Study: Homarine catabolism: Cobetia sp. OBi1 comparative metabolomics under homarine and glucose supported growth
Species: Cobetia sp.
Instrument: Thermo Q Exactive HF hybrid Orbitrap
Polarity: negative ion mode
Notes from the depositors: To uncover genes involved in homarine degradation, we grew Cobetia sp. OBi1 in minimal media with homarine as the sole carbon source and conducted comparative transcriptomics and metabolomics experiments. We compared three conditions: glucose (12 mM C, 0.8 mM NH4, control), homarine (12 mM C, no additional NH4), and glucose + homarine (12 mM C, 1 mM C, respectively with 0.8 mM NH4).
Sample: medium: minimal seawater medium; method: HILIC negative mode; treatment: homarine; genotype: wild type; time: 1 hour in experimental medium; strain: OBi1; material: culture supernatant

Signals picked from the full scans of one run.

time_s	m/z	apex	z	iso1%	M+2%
211	157.086	7.3e4	-	-	-
211	143.071	5.4e4	-	-	-
212	65.013	3.0e5	-	-	-
212	91.029	2.7e5	-	-	-
212	92.024	2.1e5	-	-	-
212	115.039	1.9e5	-	-	-
212	81.045	1.5e5	-	-	-
212	136.051	1.4e5	-	-	-
212	114.935	1.2e5	-	-	-
212	110.035	1.1e5	-	-	-
212	148.051	1.1e5	-	-	-
212	133.051	1.1e5	-	-	-
212	200.997	7.3e4	-	-	-
212	97.040	7.2e4	-	-	-
212	124.051	6.9e4	-	-	-
212	329.996	5.4e4	-	-	-
214	201.023	3.8e5	1	13	-
214	151.039	6.4e4	-	-	-
215	257.013	7.0e4	-	-	-
216	241.218	6.3e4	-	-	-
217	110.975	2.8e5	-	-	-
217	213.012	8.2e4	-	-	-
217	167.038	5.9e4	-	-	-
218	108.045	3.6e5	-	-	-
218	209.999	2.3e5	-	-	-
218	239.013	8.9e4	-	-	-
218	212.238	6.2e4	-	-	-
218	149.060	5.5e4	-	-	-
219	215.002	3.6e5	-	-	-
219	61.017	2.3e5	-	-	-
219	187.051	8.3e4	-	-	-
220	113.023	5.7e4	-	-	-
220	239.096	5.7e4	-	-	-
221	164.035	2.4e5	-	-	-
221	150.067	9.2e4	-	-	-
221	107.024	7.0e4	-	-	-
222	139.022	1.6e5	-	-	-
222	277.072	6.2e4	-	-	-
223	115.039	2.1e5	-	-	-
223	242.997	1.2e5	-	-	-
223	248.582	7.5e4	-	-	-
223	474.287	6.8e4	-	-	-
223	153.030	6.7e4	-	-	-
223	170.996	4.8e4	-	-	-
223	285.271	4.8e4	-	-	-
224	113.035	1.9e5	-	-	-
224	227.651	7.8e4	-	-	-
224	229.026	6.5e4	-	-	-
224	151.039	5.8e4	-	-	-
225	249.971	8.1e4	-	-	-
225	72.008	8.1e4	-	-	-
225	257.013	6.4e4	-	-	-
225	82.953	5.8e4	-	-	-
226	210.060	2.2e5	-	-	-
226	95.032	1.2e5	-	-	-
226	212.133	7.5e4	-	-	-
226	128.035	6.8e4	-	-	-
226	241.073	6.1e4	-	-	-
226	68.024	5.7e4	-	-	-
226	358.132	4.8e4	-	-	-
227	95.024	1.3e5	-	-	-
227	167.057	8.2e4	-	-	-
227	221.082	6.5e4	-	-	-
228	207.066	1.2e5	-	-	-
228	120.031	7.0e4	-	-	-
228	213.012	5.6e4	-	-	-
228	188.093	5.1e4	-	-	-
229	212.016	9.8e4	-	-	-
229	90.970	7.1e4	-	-	-
229	82.960	7.0e4	-	-	-
229	176.986	6.8e4	-	-	-
230	91.029	4.0e5	-	-	-
230	120.056	3.2e5	-	-	-
230	121.051	2.7e5	-	-	-
230	145.051	2.5e5	-	-	-
230	130.040	2.4e5	-	-	-
230	105.045	2.2e5	-	-	-
230	148.051	2.1e5	-	-	-
230	171.066	1.9e5	-	-	-
230	136.051	1.9e5	-	-	-
230	150.067	1.9e5	-	-	-
230	163.062	1.7e5	-	-	-
230	133.051	1.6e5	-	-	-
230	159.067	1.6e5	-	-	-
230	157.051	1.5e5	-	-	-
230	121.040	9.4e4	-	-	-
230	124.051	9.1e4	-	-	-
230	227.653	7.5e4	-	-	-
231	243.009	5.7e4	-	-	-
232	277.018	1.8e5	-	-	-
232	265.158	9.2e4	-	-	-
232	74.024	7.0e4	-	-	-
233	235.061	2.0e5	-	-	-
233	194.076	1.3e5	-	-	-
233	340.204	1.2e5	-	-	-
233	111.019	9.3e4	-	-	-
233	61.005	7.7e4	-	-	-
233	200.010	7.6e4	-	-	-
233	281.249	7.0e4	-	-	-
233	93.034	2.8e5	-	-	-
